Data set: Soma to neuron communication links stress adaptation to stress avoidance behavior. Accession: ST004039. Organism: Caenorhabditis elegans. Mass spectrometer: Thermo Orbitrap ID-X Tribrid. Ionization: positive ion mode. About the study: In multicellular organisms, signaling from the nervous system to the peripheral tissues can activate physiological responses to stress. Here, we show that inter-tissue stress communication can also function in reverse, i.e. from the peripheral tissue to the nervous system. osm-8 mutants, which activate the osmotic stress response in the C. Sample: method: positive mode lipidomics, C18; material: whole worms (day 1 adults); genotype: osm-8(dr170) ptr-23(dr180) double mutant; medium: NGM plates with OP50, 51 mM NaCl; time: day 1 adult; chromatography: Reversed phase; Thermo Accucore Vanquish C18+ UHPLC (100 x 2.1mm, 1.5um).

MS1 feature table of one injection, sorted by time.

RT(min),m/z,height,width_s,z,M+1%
15.30,847.700,4.8e5,8,-,-
15.30,1490.112,4.3e5,6,1,67
15.30,754.618,3.2e5,6,1,35
15.33,702.543,5.4e5,9,1,38
15.33,789.571,2.1e5,9,-,-
15.33,754.536,1.7e5,11,1,75
15.33,777.612,1.4e5,6,-,-
15.35,810.598,1.4e6,9,1,48
15.35,850.631,1.2e6,9,1,55
15.35,796.621,5.2e5,8,1,60
15.40,646.540,1.3e6,6,1,45
15.40,759.637,7.0e5,9,-,-
15.40,544.493,4.5e5,6,-,-
15.40,901.711,4.1e5,20,-,-
15.40,672.556,2.9e5,11,1,40
15.40,674.572,2.9e5,5,-,-
15.40,651.496,2.0e5,6,-,-
15.40,726.540,1.7e5,6,-,-
15.43,717.590,3.4e5,8,1,42
15.45,750.540,9.2e5,9,1,43
15.45,770.569,5.6e5,8,1,48
15.45,1432.111,2.5e5,6,-,-
15.45,1486.120,1.9e5,6,1,74
15.45,829.678,1.6e5,9,-,-
15.45,295.190,1.4e5,271,-,-
15.48,1456.110,1.3e6,8,1,94
15.48,738.566,6.7e5,6,1,51
15.48,364.233,4.6e5,32,-,-
15.48,650.572,4.3e5,6,1,47
15.48,766.598,4.1e5,8,-,-
15.48,815.662,3.3e5,9,1,64
15.48,627.496,3.0e5,8,-,-
15.48,628.499,2.5e5,18,-,-
15.48,902.715,2.3e5,23,-,-
15.48,779.593,2.0e5,5,-,-
15.48,316.175,1.8e5,91,-,-
15.48,330.191,1.8e5,178,-,-
15.50,720.554,5.9e5,8,1,43
15.50,708.511,4.0e5,33,-,-
15.50,436.254,2.7e5,35,-,-
15.50,394.243,1.5e5,32,-,-
15.53,849.713,1.8e5,6,-,-
15.53,285.170,1.5e5,219,-,-
15.53,466.264,1.4e5,208,-,-
15.55,730.655,1.6e6,8,1,51
15.55,758.687,1.5e6,8,1,50
15.55,716.559,8.0e5,8,1,47
15.55,735.611,5.7e5,8,1,51
15.55,771.682,4.6e5,8,1,53
15.55,420.259,4.4e5,35,-,-
15.55,686.572,3.9e5,8,1,57
15.55,584.525,3.6e5,9,1,46
15.55,713.629,3.2e5,6,1,42
15.55,348.238,2.7e5,71,-,-
15.55,786.637,2.5e5,9,-,-
15.55,589.480,2.2e5,9,-,-
15.55,844.655,1.9e5,6,-,-
15.55,494.296,1.5e5,35,-,-
15.58,784.585,1.0e6,8,1,46
15.58,756.589,6.4e5,15,1,47
15.58,838.632,5.6e5,8,1,52
15.58,840.647,3.6e5,11,1,61
15.60,760.621,7.4e5,9,1,49
15.60,766.574,3.9e5,8,1,51
15.60,774.596,2.3e5,15,1,53
15.60,784.619,1.6e5,6,-,-
15.63,747.601,1.3e6,8,1,46
15.63,796.585,1.0e6,8,1,50
15.63,350.217,4.3e5,33,-,-
15.63,836.613,4.0e5,17,1,49
15.63,758.606,3.3e5,9,1,52
15.63,476.285,2.0e5,68,-,-
15.63,700.551,1.6e5,6,-,-
15.66,768.590,5.4e5,8,1,47
15.66,406.243,5.2e5,271,-,-
15.66,610.540,4.5e5,12,1,39
15.66,634.540,2.6e5,8,-,-
15.66,773.652,2.2e5,9,1,56
15.66,446.275,2.2e5,90,-,-
15.68,798.637,6.2e5,9,1,50
15.68,665.511,3.8e5,8,1,43
15.68,688.587,3.3e5,9,1,50
15.68,352.233,3.1e5,27,-,-
15.71,677.511,9.1e5,8,1,50
15.71,852.647,5.7e5,8,1,58
15.71,750.558,4.3e5,24,-,-
15.71,744.590,2.1e5,6,-,-
15.71,1146.326,1.7e5,6,-,-
15.73,700.587,9.4e5,8,1,46
15.73,969.711,4.5e5,8,1,61
15.73,380.228,3.5e5,32,-,-
15.73,698.572,1.5e5,6,-,-
15.73,697.365,1.5e5,6,-,-
15.76,772.584,1.5e6,9,1,51
15.76,752.556,1.1e6,9,1,47
15.76,764.581,5.2e5,8,1,56
15.76,817.679,3.6e5,8,1,55
15.76,332.207,2.8e5,245,-,-
15.76,831.694,2.0e5,8,-,-
15.76,390.212,1.5e5,248,-,-
15.76,304.212,1.4e5,33,-,-
15.78,1476.136,1.5e6,8,1,95
15.78,596.561,1.0e6,8,1,38
15.78,808.585,7.6e5,8,1,52
15.78,761.652,7.1e5,9,1,46
15.78,578.550,4.7e5,8,1,52
15.78,720.553,4.7e5,8,1,46
15.78,903.726,3.1e5,14,1,59
15.78,494.493,2.2e5,6,-,-
15.78,304.175,2.2e5,251,-,-
15.78,452.249,1.8e5,160,-,-
15.81,742.574,1.5e6,8,1,46
15.81,1492.130,7.9e5,6,1,95
15.81,768.551,5.7e5,9,1,51
15.81,1446.125,3.1e5,6,1,89
15.81,826.631,3.0e5,9,1,56
15.81,791.627,2.3e5,9,1,44
15.81,686.593,1.9e5,9,1,47
15.81,833.674,1.8e5,8,-,-
15.81,253.180,1.5e5,199,-,-
15.83,1462.120,5.6e5,5,1,88
15.83,658.561,3.2e5,9,1,35
15.83,738.540,2.3e5,8,1,51
15.86,834.670,3.2e5,9,1,54
15.86,798.599,2.2e5,11,1,45
15.86,641.534,1.4e5,6,-,-
15.88,784.585,5.3e5,8,1,48
15.88,776.556,3.4e5,6,1,43
15.88,844.689,2.8e5,8,1,53
15.91,836.613,1.2e6,8,1,52
15.91,791.663,6.3e5,8,1,45
15.91,648.556,5.9e5,17,1,45
15.91,1489.204,2.5e5,6,1,67
15.93,628.587,1.2e6,8,1,43
15.93,831.706,6.9e5,6,-,-
15.93,760.621,6.4e5,9,1,59
15.96,828.647,6.0e5,14,1,52
15.96,773.689,4.7e5,6,-,-
15.96,610.540,4.3e5,9,-,-
15.96,852.647,3.2e5,8,1,62
15.98,755.650,1.1e6,8,1,37
15.98,740.639,5.1e5,8,-,-
15.98,700.645,4.5e5,6,1,48
15.98,1492.224,3.9e5,6,1,80
15.98,664.587,3.3e5,9,1,66
15.98,641.511,3.1e5,9,1,42
16.01,766.573,9.2e5,6,1,40
16.01,796.585,6.2e5,8,1,56
16.01,784.702,5.8e5,6,-,-
16.01,943.722,3.7e5,8,1,64
16.01,418.243,2.5e5,266,-,-
16.03,764.582,7.2e5,6,1,51
16.03,556.566,6.8e5,5,-,-
16.03,433.477,4.8e5,6,-,-
16.03,670.634,4.3e5,6,-,-
16.03,533.490,3.8e5,6,-,-
16.03,792.613,3.1e5,8,-,-
16.03,761.653,1.9e5,9,-,-
16.03,698.666,1.7e5,6,-,-
16.06,835.689,1.2e6,8,1,54
16.06,598.540,4.3e5,6,1,39
16.09,808.627,9.0e5,9,1,51
16.09,525.560,4.4e5,6,-,-
16.09,672.650,2.7e5,6,-,-
16.09,489.539,2.2e5,6,-,-
16.09,700.682,1.7e5,6,-,-
16.11,691.584,1.1e6,9,1,54
16.11,831.703,9.8e5,8,1,53
16.11,712.645,8.1e5,8,1,54
16.11,756.707,8.0e5,8,1,59
16.11,497.529,5.3e5,6,-,-
16.11,1356.228,5.1e5,6,-,-
16.11,461.508,3.8e5,6,-,-
16.11,770.723,2.9e5,6,1,56
16.11,448.254,1.9e5,161,-,-
16.11,728.676,1.6e5,12,-,-
16.14,864.647,1.5e6,9,1,57
16.14,776.616,1.2e6,9,1,62
16.14,825.644,3.8e5,9,1,50
16.14,1142.645,2.6e5,8,1,76
16.14,813.692,2.0e5,9,-,-
16.14,812.652,1.8e5,6,-,-
16.14,1170.676,1.7e5,9,1,75
16.16,885.713,5.9e5,6,1,44
16.16,857.682,5.5e5,6,-,-
16.16,772.665,4.9e5,8,-,-
16.16,800.697,3.6e5,8,1,48
16.16,738.540,3.3e5,8,1,48
16.16,1434.124,2.1e5,6,-,-
16.16,271.154,1.4e5,228,-,-
16.19,649.560,2.4e5,9,-,-
16.19,325.274,2.1e5,9,-,-
16.21,840.647,6.3e5,9,1,53
16.21,686.572,5.8e5,8,1,50
16.21,615.497,4.2e5,11,1,41
16.21,681.484,3.0e5,12,1,47
16.21,341.305,2.8e5,8,-,-
16.21,638.572,2.8e5,6,1,47
16.21,701.582,2.6e5,8,-,-
16.21,522.327,1.9e5,38,-,-
